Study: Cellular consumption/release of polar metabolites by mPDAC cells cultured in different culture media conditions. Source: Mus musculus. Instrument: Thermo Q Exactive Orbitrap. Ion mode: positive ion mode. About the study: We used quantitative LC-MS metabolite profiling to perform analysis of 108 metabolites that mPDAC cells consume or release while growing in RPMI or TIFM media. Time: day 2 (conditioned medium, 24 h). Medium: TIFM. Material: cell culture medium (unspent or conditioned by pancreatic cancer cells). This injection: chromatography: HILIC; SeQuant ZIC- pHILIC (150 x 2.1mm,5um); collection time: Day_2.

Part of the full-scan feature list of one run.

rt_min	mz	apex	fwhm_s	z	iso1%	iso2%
8.79	211.089	4.2e4	10	-	-	-
8.79	278.249	4.0e4	20	-	-	-
8.79	177.070	3.9e4	8	-	-	-
8.81	150.634	2.0e5	12	-	-	-
8.81	186.088	1.9e5	29	-	-	-
8.81	217.111	1.4e5	7	-	-	-
8.81	950.935	1.3e5	5	-	-	-
8.81	259.191	6.4e4	23	-	-	-
8.81	174.149	5.6e4	26	-	-	-
8.81	92.071	5.5e4	11	-	-	-
8.81	147.081	5.1e4	16	-	-	-
8.81	335.159	4.1e4	12	-	-	-
8.83	279.120	1.4e5	16	-	-	-
8.83	336.327	7.9e4	29	-	-	-
8.83	122.027	7.0e4	14	-	-	-
8.83	246.134	6.8e4	18	-	-	-
8.83	440.386	6.1e4	20	-	-	-
8.83	89.071	5.3e4	24	-	-	-
8.83	266.101	5.3e4	13	-	-	-
8.83	246.171	5.0e4	12	-	-	-
8.83	360.181	3.9e4	16	-	-	-
8.85	289.153	4.3e5	13	-	-	-
8.85	211.130	1.3e5	12	-	-	-
8.85	104.074	1.2e5	19	-	-	-
8.85	203.103	1.2e5	16	-	-	-
8.85	203.115	1.1e5	16	-	-	-
8.85	174.098	8.6e4	14	-	-	-
8.85	198.191	6.6e4	13	-	-	-
8.85	306.182	6.5e4	17	-	-	-
8.85	104.076	5.9e4	7	-	-	-
8.85	266.127	5.6e4	11	-	-	-
8.85	950.709	5.5e4	18	-	-	-
8.85	156.139	5.3e4	7	-	-	-
8.85	105.068	4.7e4	10	-	-	-
8.85	146.093	4.4e4	11	-	-	-
8.87	158.057	1.6e5	10	-	-	-
8.87	300.260	1.6e5	13	-	-	-
8.87	247.130	1.3e5	11	-	-	-
8.87	280.154	8.6e4	22	-	-	-
8.87	169.074	5.1e4	8	-	-	-
